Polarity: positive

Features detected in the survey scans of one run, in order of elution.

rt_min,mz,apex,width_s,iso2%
8.47,268.102,3.8e5,24,-
8.47,308.090,3.3e5,26,-
8.47,130.050,3.1e5,26,-
8.47,277.102,2.6e5,55,-
8.47,265.103,2.2e5,26,-
8.47,322.106,2.1e5,10,-
8.47,162.076,2.1e5,28,-
8.47,332.075,2.0e5,13,-
8.47,248.016,1.7e5,10,-
8.47,354.084,1.5e5,31,-
8.47,194.102,1.4e5,34,-
8.47,391.115,1.4e5,7,-
8.47,233.113,1.4e5,25,-
8.47,297.069,1.2e5,13,-
8.47,118.050,1.1e5,26,-
8.47,287.087,7.9e4,19,-
8.47,474.255,6.4e4,7,-
8.47,244.118,6.2e4,12,-
8.49,233.077,4.4e5,35,-
8.49,178.035,3.4e5,26,-
8.49,202.035,3.3e5,10,-
8.49,342.059,3.1e5,10,-
8.49,278.086,3.1e5,26,-
8.49,320.078,3.0e5,13,-
8.49,194.085,2.6e5,40,-
8.49,166.090,2.1e5,12,-
8.49,214.099,2.0e5,29,-
8.49,117.113,1.8e5,15,-
8.49,376.065,1.7e5,10,-
8.49,293.084,1.6e5,9,-
8.49,201.016,1.5e5,13,-
8.49,358.033,1.3e5,10,-
8.49,250.051,1.2e5,47,-
8.49,164.055,1.2e5,21,-
8.49,301.053,1.1e5,10,-
8.49,190.082,1.1e5,16,-
8.49,215.094,1.0e5,13,-
8.49,174.076,1.0e5,32,-
8.49,263.087,9.6e4,18,-
8.49,236.113,9.5e4,9,-
8.49,336.073,9.0e4,7,-
8.49,79.006,8.2e4,6,-
8.49,223.092,8.1e4,28,-
8.49,407.081,7.8e4,12,-
8.49,255.058,7.7e4,16,-
8.49,330.129,7.2e4,21,-
8.49,319.081,7.2e4,9,-
8.49,353.099,6.9e4,16,-
8.51,231.097,3.6e5,18,-
8.51,401.213,3.5e5,16,-
8.51,147.029,3.3e5,10,-
8.51,307.082,2.7e5,10,-
8.51,213.048,2.3e5,12,-
8.51,212.106,2.0e5,13,-
8.51,191.102,2.0e5,13,-
8.51,140.034,1.9e5,12,-
8.51,212.105,1.6e5,16,-
8.51,175.024,1.6e5,7,-
8.51,213.094,1.6e5,13,-
8.51,319.063,1.6e5,9,-
8.51,291.068,1.6e5,9,-
8.51,233.027,1.4e5,9,-
8.51,364.067,1.4e5,7,-
8.51,180.050,1.3e5,7,-
8.51,295.113,1.2e5,38,-
8.51,218.066,1.0e5,22,-
8.51,298.076,9.8e4,19,-
8.51,79.228,9.7e4,10,-
8.51,359.038,9.6e4,10,-
8.51,252.071,9.2e4,6,-
8.51,200.055,9.0e4,19,-
8.51,212.014,9.0e4,29,-
8.51,420.074,8.3e4,9,-
8.51,194.066,8.2e4,22,-
8.51,258.060,7.1e4,18,-
8.51,320.097,7.0e4,13,-
8.54,128.034,3.3e5,10,-
8.54,158.045,3.2e5,10,-
8.54,229.082,2.9e5,12,-
8.54,215.066,2.9e5,22,-
8.54,290.055,2.7e5,9,-
8.54,129.018,2.2e5,9,-
8.54,314.084,2.2e5,9,-
8.54,276.195,2.1e5,43,-
8.54,261.060,2.1e5,26,-
8.54,120.061,1.7e5,9,-
8.54,312.037,1.6e5,10,-
8.54,262.103,1.5e5,15,-
8.54,248.089,1.4e5,10,-
8.54,230.113,1.3e5,19,-
8.54,398.092,1.2e5,18,-
8.54,605.061,1.1e5,9,-
8.54,79.450,1.0e5,9,-
8.54,344.041,1.0e5,12,-
8.54,409.113,9.4e4,10,-
8.54,215.035,8.0e4,19,-
8.54,236.076,7.7e4,21,-
8.54,138.055,7.0e4,100,-
8.56,448.050,4.9e5,10,-
8.56,280.102,4.7e5,13,-
8.56,177.043,4.7e5,12,-
8.56,285.046,4.6e5,10,-
8.56,501.053,4.4e5,10,-
8.56,179.040,4.2e5,13,-
8.56,707.074,3.9e5,10,-
8.56,292.113,3.8e5,10,-
8.56,393.049,3.6e5,9,-
8.56,287.043,3.1e5,12,-
8.56,410.109,3.1e5,15,-
8.56,283.049,2.8e5,12,-
8.56,84.044,2.5e5,18,-
8.56,442.059,2.4e5,10,-
8.56,113.035,2.2e5,9,-
8.56,382.134,2.2e5,12,-
8.56,660.063,2.1e5,9,-
8.56,395.047,2.1e5,10,-
8.56,495.063,2.0e5,9,-
8.56,503.050,1.9e5,10,-
8.56,165.080,1.8e5,12,-
8.56,329.118,1.7e5,7,-
8.56,613.152,1.7e5,15,-
8.56,389.055,1.7e5,12,-
8.56,264.088,1.6e5,13,-
8.56,111.008,1.6e5,12,-
8.56,331.077,1.6e5,16,-
8.56,658.066,1.5e5,12,-
8.56,211.071,1.5e5,12,-
8.56,189.051,1.4e5,12,-
8.56,189.985,1.4e5,13,-
8.56,157.013,1.4e5,13,-
8.56,289.041,1.2e5,12,-
8.56,128.143,1.2e5,18,-
8.56,159.040,1.1e5,9,-
8.56,420.318,1.1e5,96,-
8.56,208.093,1.0e5,7,-
8.56,322.076,9.9e4,31,-
8.56,278.132,9.8e4,15,-
8.56,82.052,9.8e4,12,-
8.56,250.988,8.6e4,34,-
8.56,430.229,8.3e4,28,-
8.56,169.061,8.0e4,46,-
8.56,260.171,8.0e4,16,-
8.56,153.066,7.8e4,31,-
8.56,371.315,7.6e4,260,-
8.56,327.079,7.6e4,15,-
8.56,159.186,6.5e4,37,-
8.59,218.113,5.0e5,16,-
8.59,164.091,4.5e5,10,-
8.59,274.092,4.3e5,10,-
8.59,124.073,4.0e5,9,-
8.59,311.108,3.8e5,13,-
8.59,310.124,3.8e5,9,-
8.59,88.112,3.8e5,16,-
8.59,332.146,3.6e5,10,-
8.59,132.024,3.4e5,15,-
8.59,391.052,3.4e5,12,-
8.59,375.198,3.3e5,13,-
8.59,249.108,3.1e5,49,-
8.59,157.074,2.9e5,13,-
8.59,270.022,2.6e5,10,-
8.59,721.053,2.5e5,10,-
8.59,367.097,2.3e5,7,-
8.59,450.047,2.1e5,10,-
8.59,410.073,2.0e5,15,-
8.59,181.038,1.9e5,10,-
8.59,276.088,1.6e5,9,-
8.59,187.071,1.6e5,40,-
8.59,378.115,1.5e5,7,-
8.59,317.181,1.5e5,10,-
8.59,79.229,1.4e5,6,-
8.59,269.074,1.3e5,12,-
8.59,554.056,1.2e5,7,-
8.59,373.207,1.1e5,15,-
8.59,656.068,1.1e5,9,-
8.59,128.071,1.0e5,28,-
8.59,339.047,9.8e4,6,-
8.59,609.056,9.7e4,6,-
8.59,144.048,9.1e4,41,-
8.59,183.076,8.8e4,22,-
8.59,328.114,8.7e4,7,-
8.59,121.063,8.5e4,10,-
8.59,112.087,7.9e4,21,-
8.59,78.785,7.5e4,7,-
8.61,412.116,1.6e5,7,-
8.61,153.090,1.5e5,15,-
8.61,788.614,1.4e5,86,-
8.61,315.134,1.3e5,6,-
8.61,316.118,1.3e5,9,-
8.61,167.092,1.2e5,15,-
8.61,161.092,1.0e5,10,-
8.61,202.180,8.5e4,92,-
8.64,343.153,3.6e5,18,-
8.64,304.113,3.4e5,10,-
8.64,86.096,1.8e5,10,-
8.64,323.108,1.1e5,19,-
8.64,306.014,9.9e4,16,-
8.64,367.164,9.3e4,12,-
8.64,355.146,8.8e4,9,-
8.64,217.107,7.8e4,25,-
8.64,71.072,6.6e4,18,-
8.66,135.096,2.3e5,12,-
8.66,256.984,1.9e5,13,-
8.66,394.133,1.4e5,15,-
8.66,247.973,1.3e5,13,-
8.66,379.098,1.1e5,10,-
8.66,178.059,1.0e5,13,-
8.69,249.119,1.6e5,18,-
8.69,164.143,5.6e4,24,-
8.71,402.132,3.2e5,16,-
8.71,122.071,1.2e5,19,-
8.71,247.030,1.1e5,10,-
8.71,226.122,1.1e5,12,-
8.71,376.076,1.0e5,13,-
8.71,241.022,9.8e4,16,-
8.71,316.162,8.8e4,19,-
8.71,157.097,8.6e4,12,-
8.71,399.250,8.2e4,31,-
8.71,258.980,8.1e4,19,-
8.71,393.290,7.4e4,25,-
8.71,337.089,4.2e4,15,-
8.73,259.107,5.1e5,18,-
8.73,167.045,4.5e5,19,-
8.73,310.113,3.6e5,18,-
8.73,98.984,2.7e5,10,-
8.73,71.073,2.0e5,7,-
8.73,292.102,1.6e5,22,-
8.73,469.198,1.1e5,13,-
8.73,111.019,9.1e4,21,-
8.73,401.136,7.9e4,13,-
8.73,257.672,7.3e4,13,-
8.73,331.001,7.3e4,27,-
8.73,249.969,6.9e4,16,-
8.73,115.058,5.9e4,10,-
8.73,538.163,4.6e4,12,-
8.76,181.008,1.8e5,12,-
8.76,332.095,1.5e5,19,-
8.76,366.132,1.1e5,13,-
8.76,424.114,8.4e4,9,-
8.76,166.062,8.2e4,15,-
8.76,177.160,5.7e4,25,-
8.76,400.243,4.1e4,15,-
8.78,258.128,3.4e5,18,-
8.78,252.120,2.3e5,13,-
8.78,515.213,1.6e5,9,-
8.78,296.065,1.6e5,18,-
8.78,190.050,7.2e4,24,-
8.78,258.547,6.6e4,9,-
8.81,336.087,4.7e5,18,-
8.81,258.002,3.5e5,9,-
8.81,266.114,1.3e5,41,-
8.81,258.136,1.3e5,16,-
8.81,132.102,1.1e5,25,-
8.81,176.080,8.8e4,12,-
8.81,412.116,5.3e4,10,-
8.81,110.289,4.8e4,7,-
8.81,93.059,4.8e4,10,-
8.83,499.216,3.5e5,10,-
8.83,86.096,2.3e5,13,-
8.83,175.073,2.2e5,15,-
8.83,176.092,1.8e5,18,-
8.83,71.073,1.7e5,7,-
8.83,284.106,1.7e5,13,-
8.83,176.139,1.1e5,15,-
8.83,164.067,1.1e5,24,-
8.83,362.083,8.9e4,12,-
8.83,411.105,8.0e4,9,-
8.83,312.120,7.4e4,10,-
8.83,460.110,6.6e4,22,-
8.83,328.104,5.9e4,6,-
8.83,248.170,5.9e4,16,-
8.83,721.505,5.3e4,15,-
8.83,176.076,5.0e4,10,-
8.86,294.108,2.6e5,13,-
8.86,258.216,2.1e5,7,-
8.86,119.045,2.0e5,12,-
8.86,361.086,8.2e4,18,-
8.86,138.091,7.3e4,34,-
8.86,463.145,6.2e4,13,-
8.86,217.129,5.6e4,13,-
8.86,120.044,5.4e4,12,-
8.86,217.082,5.2e4,7,-
8.86,264.079,4.1e4,10,-
8.88,405.208,2.8e5,16,-
8.88,688.113,1.7e5,13,-
8.88,190.097,7.9e4,15,-
8.88,285.104,6.4e4,7,-
8.88,319.063,6.3e4,13,-
8.88,144.029,5.3e4,10,-
8.88,190.082,4.3e4,10,-
8.91,131.053,4.9e5,6,-
8.91,232.043,2.9e5,9,-
8.91,237.108,1.5e5,13,-
8.91,296.097,1.1e5,13,-
8.91,402.093,9.3e4,13,-
8.91,153.090,8.1e4,13,-
8.91,309.129,6.8e4,7,-
8.91,211.019,6.4e4,13,-
8.91,788.614,5.8e4,10,-
8.91,146.045,5.1e4,12,-
8.91,194.102,5.0e4,12,-
8.91,457.303,4.6e4,15,-
8.91,277.199,4.5e4,7,-
8.93,334.089,8.6e4,18,-
8.93,223.092,6.1e4,18,-
8.93,189.985,5.7e4,7,-
8.96,177.051,1.5e5,12,-
8.96,220.075,9.5e4,13,-
8.96,228.232,5.4e4,6,-
8.96,182.033,4.7e4,13,-
8.98,130.087,7.3e4,19,-
8.98,250.051,5.0e4,10,-
9.01,154.100,1.3e5,15,-
9.01,355.068,7.5e4,22,-
9.01,237.196,4.8e4,13,-
9.03,359.161,3.1e5,12,-
9.03,337.148,9.2e4,10,-
9.03,537.166,6.2e4,24,-
9.06,192.037,4.4e5,10,-
9.06,420.331,2.6e5,54,-
9.06,339.103,1.3e5,6,-
9.06,317.108,1.2e5,9,-
9.06,461.358,8.1e4,24,-
9.06,75.031,6.6e4,7,-
9.08,323.094,3.5e5,26,-
9.08,132.121,3.0e5,35,-
9.08,186.029,2.2e5,13,-
9.08,85.052,2.2e5,12,-
9.08,146.165,1.2e5,38,-
9.10,152.045,4.6e5,10,-
9.13,479.157,2.4e5,10,-
9.13,73.789,2.3e5,16,-
9.13,130.206,2.1e5,13,-
9.13,317.121,1.2e5,10,-
9.15,130.040,3.7e5,13,-
9.15,101.071,2.8e5,9,-
9.18,85.052,4.9e5,15,-
9.18,507.126,2.0e5,13,-
9.18,80.049,1.9e5,16,-
9.18,199.180,1.6e5,43,-
9.18,72.081,1.0e5,13,-
9.20,508.123,5.2e5,10,-
9.20,136.062,4.4e5,22,-
9.20,73.790,3.2e5,12,-
9.20,75.031,2.3e5,13,-
9.23,848.132,4.1e5,12,-
9.23,126.022,3.3e5,12,-
9.23,235.634,2.3e5,13,-
9.23,103.052,1.5e5,19,-
9.23,172.074,1.3e5,20,-
9.23,73.028,1.3e5,20,-
9.25,130.034,4.0e5,13,-
9.25,332.561,4.0e5,15,-
9.25,131.088,2.5e5,16,-
9.28,148.090,2.8e5,13,-
9.28,209.077,1.9e5,26,-
9.28,151.081,1.9e5,18,-
9.28,266.086,1.6e5,15,-
9.30,133.054,3.0e5,13,-
9.30,483.109,2.9e5,6,-
9.30,85.041,2.9e5,20,-
9.30,148.094,2.6e5,12,-
9.30,243.097,2.5e5,16,-
9.30,130.037,2.1e5,23,-
9.30,88.059,2.1e5,12,-
9.30,130.208,2.0e5,15,-
9.30,536.166,1.5e5,16,-
9.32,133.056,4.8e5,13,-
9.32,361.182,4.3e5,16,-
9.32,215.066,3.4e5,16,-
9.32,170.058,2.2e5,13,-
9.35,492.114,4.5e5,12,-
9.35,157.061,4.4e5,12,-
9.35,178.122,1.4e5,9,-
9.35,74.060,1.4e5,17,-
9.35,101.071,1.4e5,10,-
9.35,473.119,1.3e5,12,-
9.35,369.085,1.0e5,9,-
9.37,416.067,4.0e5,23,-
9.37,284.028,3.4e5,19,-
9.37,148.085,2.8e5,10,-
9.37,148.023,2.4e5,28,-
9.37,268.102,1.7e5,13,-
9.37,156.029,1.5e5,15,-
9.37,588.086,1.4e5,13,-
9.37,114.055,1.1e5,19,-
9.40,323.119,2.2e5,9,-
9.40,277.102,1.5e5,13,-
9.40,593.041,1.5e5,12,-
9.40,259.092,1.4e5,10,-
9.40,130.091,1.4e5,15,-
9.40,208.093,1.4e5,10,-
9.40,218.995,1.3e5,9,-
9.40,248.076,1.3e5,10,-
9.40,190.035,1.2e5,16,-
9.40,132.077,1.1e5,19,-
9.40,389.011,1.0e5,12,-
9.40,280.102,9.8e4,12,-
9.42,373.037,5.1e5,13,-
9.42,210.061,4.1e5,16,-
9.42,394.078,3.7e5,20,-
